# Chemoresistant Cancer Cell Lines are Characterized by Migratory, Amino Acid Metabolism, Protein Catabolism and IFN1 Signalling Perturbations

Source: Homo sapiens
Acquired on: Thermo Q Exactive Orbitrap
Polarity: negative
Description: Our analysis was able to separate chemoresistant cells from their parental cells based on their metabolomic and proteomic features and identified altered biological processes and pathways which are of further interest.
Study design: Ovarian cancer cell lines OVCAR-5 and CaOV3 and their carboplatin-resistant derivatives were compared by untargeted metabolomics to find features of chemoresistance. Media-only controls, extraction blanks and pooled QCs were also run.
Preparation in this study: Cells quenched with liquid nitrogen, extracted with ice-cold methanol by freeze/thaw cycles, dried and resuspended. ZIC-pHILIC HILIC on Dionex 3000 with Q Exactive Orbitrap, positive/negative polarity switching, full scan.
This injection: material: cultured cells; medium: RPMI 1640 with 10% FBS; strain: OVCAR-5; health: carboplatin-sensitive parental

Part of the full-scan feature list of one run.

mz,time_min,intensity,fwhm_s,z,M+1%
386.698,3.89,3.4e5,7,-,-
492.594,3.91,1.7e6,23,-,-
429.165,3.91,4.1e5,16,-,-
384.699,3.91,3.4e5,14,-,-
230.766,3.92,1.9e6,24,-,-
127.897,3.92,1.7e6,35,-,-
236.759,3.92,8.6e5,24,-,-
303.792,3.92,3.6e5,11,-,-
222.804,3.92,2.9e5,5,-,-
563.560,3.94,1.7e6,24,-,-
565.558,3.94,1.4e6,22,-,-
255.196,3.94,7.7e5,8,-,-
389.691,3.94,7.3e5,12,-,-
478.624,3.94,7.1e5,16,-,-
203.869,3.94,6.9e5,38,-,-
849.598,3.94,3.1e5,8,-,-
652.493,3.95,7.6e5,23,-,-
229.791,3.95,5.9e5,22,-,-
678.498,3.95,5.2e5,6,-,-
206.836,3.95,5.0e5,19,-,-
542.345,3.97,6.9e5,20,-,-
436.281,3.97,6.7e5,22,-,-
583.344,3.97,6.7e5,21,-,-
212.800,3.97,4.0e5,13,-,-
238.108,3.98,8.9e5,34,-,-
315.731,3.98,5.2e5,16,-,-
176.868,3.98,3.8e5,15,-,-
157.050,3.98,3.0e5,10,-,-
365.731,4.01,1.0e6,70,-,-
448.306,4.01,9.8e5,8,-,-
556.324,4.06,1.4e6,22,-,-
494.591,4.06,1.3e6,22,-,-
201.102,4.07,2.0e6,4,-,-
318.723,4.07,1.6e6,34,-,-
199.712,4.10,2.2e6,5,-,-
565.845,4.10,1.6e6,5,-,-
354.002,4.12,2.4e6,12,-,-
482.907,4.12,1.6e6,11,-,-
92.067,4.12,1.2e6,13,-,-
155.143,4.15,2.3e6,4,-,-
960.728,4.15,1.5e6,7,-,-
352.003,4.16,2.2e6,12,-,-
237.126,4.16,1.9e6,11,-,-
429.302,4.16,1.7e6,10,-,-
199.134,4.18,2.6e6,9,-,-
143.108,4.18,2.3e6,6,-,-
411.292,4.18,1.7e6,9,-,-
129.092,4.21,1.5e6,7,-,-
374.243,4.21,1.3e6,9,-,-
515.327,4.22,2.2e6,62,-,-
315.290,4.24,1.3e6,9,-,-
448.306,4.24,5.7e5,14,-,-
158.126,4.24,4.2e5,9,-,-
138.860,4.25,7.6e5,34,-,-
741.496,4.25,5.8e5,25,-,-
336.326,4.25,4.7e5,10,-,-
556.324,4.27,1.5e6,22,-,-
188.075,4.27,1.3e6,6,-,-
187.007,4.27,1.2e6,13,-,-
430.989,4.27,8.3e5,20,-,-
761.545,4.27,5.6e5,24,-,-
294.179,4.27,3.5e5,4,-,-
819.557,4.28,1.1e6,24,-,-
394.695,4.28,6.5e5,26,-,-
159.102,4.28,5.2e5,8,-,-
365.245,4.30,7.3e5,7,-,-
393.276,4.30,5.1e5,15,-,-
129.055,4.30,3.9e5,7,-,-
347.279,4.31,6.0e5,6,-,-
436.282,4.31,5.4e5,22,-,-
793.542,4.33,1.1e6,22,-,-
381.012,4.33,6.0e5,14,-,-
169.098,4.33,5.3e5,9,-,-
565.558,4.34,1.5e6,25,-,-
289.101,4.34,9.1e5,21,-,-
779.563,4.34,5.8e5,6,-,-
806.591,4.36,1.3e6,29,-,-
212.800,4.36,1.0e6,24,-,-
766.522,4.36,5.0e5,9,-,-
269.247,4.36,4.9e5,10,-,-
307.761,4.36,3.6e5,6,-,-
236.759,4.37,1.5e6,26,-,-
201.076,4.37,8.7e5,14,-,-
202.599,4.37,7.8e5,8,-,-
379.014,4.37,6.9e5,13,-,-
257.205,4.37,6.5e5,10,-,-
205.159,4.37,5.3e5,15,-,-
156.066,4.39,1.5e6,6,-,-
654.491,4.39,7.5e5,21,-,-
650.495,4.39,5.3e5,22,-,-
559.457,4.39,4.6e5,11,-,-
488.597,4.39,4.4e5,5,-,-
452.331,4.40,1.0e6,25,-,-
584.355,4.40,6.5e5,13,-,-
538.415,4.40,5.4e5,16,-,-
231.123,4.42,7.3e5,7,-,-
201.227,4.42,6.7e5,14,-,-
363.733,4.42,6.1e5,12,-,-
568.447,4.42,5.6e5,9,-,-
516.329,4.42,4.8e5,10,-,-
